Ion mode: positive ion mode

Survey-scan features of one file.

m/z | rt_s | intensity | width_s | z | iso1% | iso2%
487.214 | 417 | 6.8e3 | 5 | 1 | 29 | -
709.492 | 417 | 3.4e3 | 8 | - | - | -
538.340 | 417 | 3.4e3 | 13 | - | - | -
272.933 | 417 | 3.3e3 | 2 | - | - | -
431.255 | 417 | 1.0e4 | 7 | 1 | 24 | -
244.110 | 417 | 4.5e3 | 3 | 2 | 23 | -
218.151 | 417 | 3.2e3 | 9 | - | - | -
309.202 | 418 | 9.5e3 | 3 | 1 | 17 | -
184.002 | 418 | 6.4e3 | 5 | - | - | -
244.114 | 418 | 4.4e3 | 3 | 2 | 23 | -
225.911 | 418 | 1.1e4 | 32 | - | - | -
471.246 | 418 | 8.4e3 | 8 | - | - | -
480.403 | 419 | 6.7e3 | 3 | 1 | 35 | -
255.942 | 419 | 5.4e3 | 3 | - | - | -
478.328 | 419 | 4.9e3 | 18 | 1 | 30 | -
752.514 | 419 | 3.1e3 | 19 | - | - | -
606.554 | 419 | 3.0e3 | 23 | - | - | -
239.966 | 419 | 3.9e3 | 13 | - | - | -
297.239 | 419 | 3.8e3 | 5 | - | - | -
124.962 | 419 | 3.3e3 | 2 | - | - | -
494.315 | 420 | 5.0e3 | 22 | - | - | -
441.188 | 420 | 1.1e4 | 3 | 1 | 21 | -
285.241 | 420 | 1.1e4 | 4 | - | - | -
387.207 | 420 | 5.2e3 | 3 | - | - | -
425.426 | 420 | 6.0e3 | 2 | - | - | -
329.159 | 420 | 3.2e3 | 4 | - | - | -
101.950 | 421 | 1.2e4 | 2 | - | - | -
231.908 | 421 | 9.1e3 | 1 | - | - | -
255.946 | 421 | 6.0e3 | 2 | - | - | -
280.094 | 421 | 5.6e3 | 15 | - | - | -
77.038 | 421 | 4.9e3 | 1 | - | - | -
566.274 | 421 | 8.6e3 | 3 | 1 | 35 | -
550.386 | 421 | 5.8e3 | 4 | - | - | -
403.230 | 421 | 4.9e3 | 4 | - | - | -
669.412 | 421 | 4.0e3 | 4 | - | - | -
588.253 | 421 | 3.4e3 | 3 | - | - | -
477.229 | 421 | 2.1e4 | 4 | - | - | -
261.140 | 421 | 1.5e4 | 4 | - | - | -
482.721 | 421 | 1.0e4 | 3 | - | - | -
269.643 | 421 | 1.0e4 | 4 | - | - | -
310.312 | 421 | 9.8e3 | 3 | - | - | -
448.292 | 421 | 9.5e3 | 4 | - | - | -
538.244 | 421 | 9.3e3 | 3 | - | - | -
501.298 | 421 | 9.1e3 | 3 | 2 | 48 | -
540.239 | 421 | 3.6e3 | 4 | - | - | -
583.263 | 421 | 3.5e3 | 3 | - | - | -
461.262 | 422 | 8.1e3 | 4 | 1 | 26 | -
518.254 | 422 | 5.6e3 | 3 | - | - | -
500.242 | 422 | 3.4e3 | 4 | - | - | -
290.140 | 422 | 3.2e3 | 4 | - | - | -
310.309 | 422 | 7.7e3 | 5 | 1 | 28 | -
783.567 | 422 | 6.4e3 | 10 | - | - | -
370.364 | 422 | 6.1e3 | 4 | 1 | 28 | -
273.166 | 422 | 4.9e3 | 4 | - | - | -
421.268 | 422 | 3.6e3 | 5 | - | - | -
261.646 | 422 | 3.2e3 | 2 | - | - | -
228.233 | 422 | 5.6e3 | 3 | - | - | -
541.292 | 422 | 4.1e3 | 3 | 2 | 52 | -
788.619 | 422 | 4.0e3 | 25 | - | - | -
156.041 | 422 | 3.5e3 | 20 | - | - | -
388.207 | 422 | 3.3e3 | 5 | - | - | -
514.843 | 422 | 3.9e3 | 3 | - | - | -
531.306 | 422 | 3.0e3 | 3 | 2 | 60 | -
646.277 | 423 | 1.4e4 | 3 | 1 | 50 | 20
546.774 | 423 | 1.2e4 | 2 | - | - | -
294.189 | 423 | 8.6e3 | 4 | - | - | -
468.442 | 423 | 7.7e3 | 3 | 1 | 30 | -
514.326 | 423 | 4.9e3 | 2 | - | - | -
294.686 | 423 | 4.0e3 | 4 | 2 | 56 | -
331.623 | 423 | 3.2e3 | 4 | - | - | -
332.135 | 423 | 3.1e3 | 6 | - | - | -
526.023 | 423 | 1.7e4 | 3 | - | - | -
323.638 | 423 | 1.5e4 | 4 | 2 | 33 | -
625.312 | 423 | 1.4e4 | 4 | 1 | 54 | 14
184.073 | 423 | 1.1e4 | 5 | - | - | -
592.346 | 423 | 9.4e3 | 4 | 1 | 43 | 21
530.378 | 423 | 8.3e3 | 3 | - | - | -
626.304 | 423 | 8.2e3 | 4 | 1 | 23 | -
614.336 | 423 | 8.2e3 | 4 | 1 | 33 | -
554.331 | 423 | 7.0e3 | 3 | 2 | 66 | -
315.651 | 423 | 6.7e3 | 4 | 2 | 41 | -
311.161 | 423 | 5.7e3 | 4 | 2 | 47 | -
630.303 | 423 | 5.0e3 | 5 | - | - | -
375.215 | 423 | 3.6e3 | 3 | 3 | 51 | -
632.944 | 423 | 3.3e3 | 5 | 2 | 70 | -
585.828 | 423 | 3.3e3 | 3 | 2 | 57 | -
282.673 | 423 | 1.8e4 | 3 | - | - | -
535.354 | 423 | 8.1e3 | 3 | 2 | 80 | -
303.193 | 423 | 6.3e3 | 5 | 2 | 46 | -
291.681 | 423 | 5.0e3 | 3 | 2 | 39 | -
805.526 | 423 | 4.5e3 | 3 | - | - | -
553.320 | 423 | 3.7e3 | 3 | - | - | -
604.304 | 423 | 3.6e3 | 3 | - | - | -
312.163 | 423 | 3.2e3 | 3 | - | - | -
693.287 | 423 | 3.0e3 | 4 | - | - | -
552.335 | 424 | 7.1e3 | 3 | 2 | 52 | -
396.382 | 424 | 4.6e3 | 3 | 1 | 27 | -
332.130 | 424 | 3.9e3 | 5 | - | - | -
735.414 | 424 | 9.8e3 | 3 | 1 | 42 | 11
143.959 | 426 | 6.2e3 | 5 | - | - | -
229.142 | 426 | 5.0e3 | 5 | - | - | -
427.305 | 426 | 4.6e3 | 8 | - | - | -
362.238 | 426 | 3.4e3 | 6 | - | - | -
724.531 | 427 | 6.9e3 | 4 | - | - | -
297.239 | 427 | 5.3e3 | 5 | - | - | -
341.267 | 427 | 4.7e3 | 3 | - | - | -
225.911 | 427 | 9.7e3 | 29 | - | - | -
441.297 | 427 | 5.3e3 | 3 | 1 | 30 | -
339.289 | 428 | 7.0e3 | 12 | - | - | -
337.103 | 428 | 4.5e3 | 27 | - | - | -
478.325 | 428 | 4.0e3 | 7 | 1 | 29 | -
428.334 | 428 | 4.9e3 | 13 | - | - | -
424.779 | 428 | 3.5e3 | 14 | - | - | -
385.290 | 428 | 3.2e3 | 5 | 1 | 30 | -
425.266 | 428 | 1.1e4 | 2 | 1 | 32 | -
403.286 | 428 | 4.3e3 | 3 | 1 | 25 | -
530.319 | 428 | 4.2e3 | 3 | 1 | 29 | -
295.173 | 428 | 4.0e3 | 4 | - | - | -
237.219 | 428 | 5.6e3 | 3 | 1 | 20 | -
403.282 | 428 | 4.9e3 | 3 | 1 | 22 | -
572.366 | 429 | 1.7e4 | 3 | 1 | 29 | -
184.111 | 429 | 5.7e3 | 2 | 2 | 23 | -
329.268 | 429 | 5.3e3 | 4 | 1 | 20 | -
351.253 | 429 | 3.2e3 | 3 | - | - | -
294.671 | 429 | 1.2e4 | 4 | 1 | 9 | -
311.256 | 429 | 7.6e3 | 4 | 1 | 24 | -
383.202 | 429 | 3.1e3 | 2 | - | - | -
475.280 | 429 | 6.8e3 | 8 | - | - | -
450.306 | 429 | 6.5e3 | 2 | - | - | -
399.769 | 429 | 5.3e3 | 41 | - | - | -
357.137 | 429 | 3.3e3 | 39 | - | - | -
706.523 | 430 | 5.0e3 | 3 | 1 | 45 | -
445.333 | 430 | 3.1e3 | 10 | - | - | -
384.299 | 430 | 3.1e3 | 3 | - | - | -
471.335 | 430 | 3.1e3 | 4 | - | - | -
261.130 | 430 | 5.9e3 | 10 | - | - | -
69.994 | 430 | 3.9e3 | 66 | - | - | -
371.766 | 430 | 7.0e3 | 64 | 2 | 56 | -
124.961 | 430 | 3.2e3 | 22 | - | - | -
523.246 | 431 | 6.9e3 | 5 | - | - | -
437.195 | 431 | 4.0e3 | 12 | - | - | -
628.536 | 431 | 3.7e3 | 14 | - | - | -
752.517 | 431 | 3.6e3 | 9 | - | - | -
530.346 | 431 | 1.0e4 | 3 | 1 | 31 | -
217.107 | 431 | 6.8e3 | 3 | - | - | -
759.571 | 431 | 5.6e3 | 25 | - | - | -
399.769 | 431 | 4.8e3 | 22 | - | - | -
427.302 | 431 | 4.7e3 | 6 | - | - | -
669.418 | 431 | 4.2e3 | 14 | - | - | -
133.063 | 432 | 5.2e3 | 79 | - | - | -
409.166 | 432 | 4.2e3 | 4 | - | - | -
359.151 | 432 | 1.2e4 | 3 | 1 | 25 | -
325.200 | 432 | 8.1e3 | 3 | - | - | -
347.195 | 432 | 5.6e3 | 3 | - | - | -
357.145 | 432 | 5.0e3 | 3 | - | - | -
285.221 | 433 | 1.1e4 | 4 | 1 | 22 | -
388.391 | 433 | 5.9e3 | 3 | 1 | 25 | -
505.278 | 433 | 6.9e3 | 4 | - | - | -
727.562 | 433 | 6.7e3 | 4 | - | - | -
448.316 | 433 | 6.3e3 | 4 | - | - | -
524.244 | 433 | 6.0e3 | 5 | - | - | -
567.271 | 433 | 5.0e3 | 5 | - | - | -
461.234 | 433 | 2.1e4 | 4 | 1 | 21 | -
466.832 | 433 | 1.9e4 | 3 | 1 | 32 | -
510.293 | 433 | 1.9e4 | 2 | 1 | 21 | -
485.302 | 433 | 1.3e4 | 3 | 2 | 48 | -
445.268 | 433 | 1.1e4 | 4 | 1 | 23 | -
735.413 | 433 | 5.8e3 | 4 | 1 | 37 | -
534.300 | 433 | 5.6e3 | 4 | 1 | 42 | 28
261.646 | 433 | 5.4e3 | 2 | - | - | -
502.260 | 433 | 4.9e3 | 4 | - | - | -
265.166 | 433 | 3.7e3 | 3 | - | - | -
741.530 | 433 | 3.4e3 | 4 | - | - | -
282.140 | 433 | 3.4e3 | 3 | - | - | -
867.542 | 433 | 3.4e3 | 3 | 1 | 55 | -
522.247 | 434 | 1.2e4 | 4 | - | - | -
530.357 | 434 | 1.2e4 | 4 | 1 | 29 | -
312.324 | 434 | 7.5e3 | 4 | 1 | 23 | -
484.251 | 434 | 7.3e3 | 4 | - | - | -
392.289 | 434 | 4.9e3 | 3 | - | - | -
604.427 | 434 | 3.9e3 | 5 | - | - | -
733.399 | 434 | 4.4e3 | 3 | 1 | 49 | -
510.391 | 435 | 2.2e4 | 3 | - | - | -
234.040 | 435 | 6.2e3 | 40 | - | - | -
526.313 | 435 | 1.8e4 | 10 | 1 | 25 | -
482.420 | 435 | 1.6e4 | 3 | 1 | 30 | -
379.282 | 435 | 5.3e3 | 3 | 1 | 37 | -
401.263 | 435 | 5.1e3 | 3 | 1 | 27 | -
282.638 | 435 | 3.4e3 | 4 | - | - | -
341.302 | 435 | 4.7e3 | 15 | - | - | -
762.586 | 435 | 3.5e3 | 4 | - | - | -
485.111 | 436 | 2.1e4 | 3 | 1 | 42 | 25
445.116 | 436 | 3.8e3 | 3 | - | - | -
762.601 | 436 | 3.3e3 | 3 | - | - | -
218.151 | 436 | 3.0e3 | 3 | - | - | -
282.277 | 436 | 4.4e3 | 3 | - | - | -
383.278 | 437 | 3.7e3 | 6 | - | - | -
335.150 | 437 | 1.7e4 | 4 | 1 | 25 | 38
261.219 | 437 | 1.1e4 | 3 | - | - | -
301.201 | 437 | 8.2e3 | 3 | 1 | 30 | -
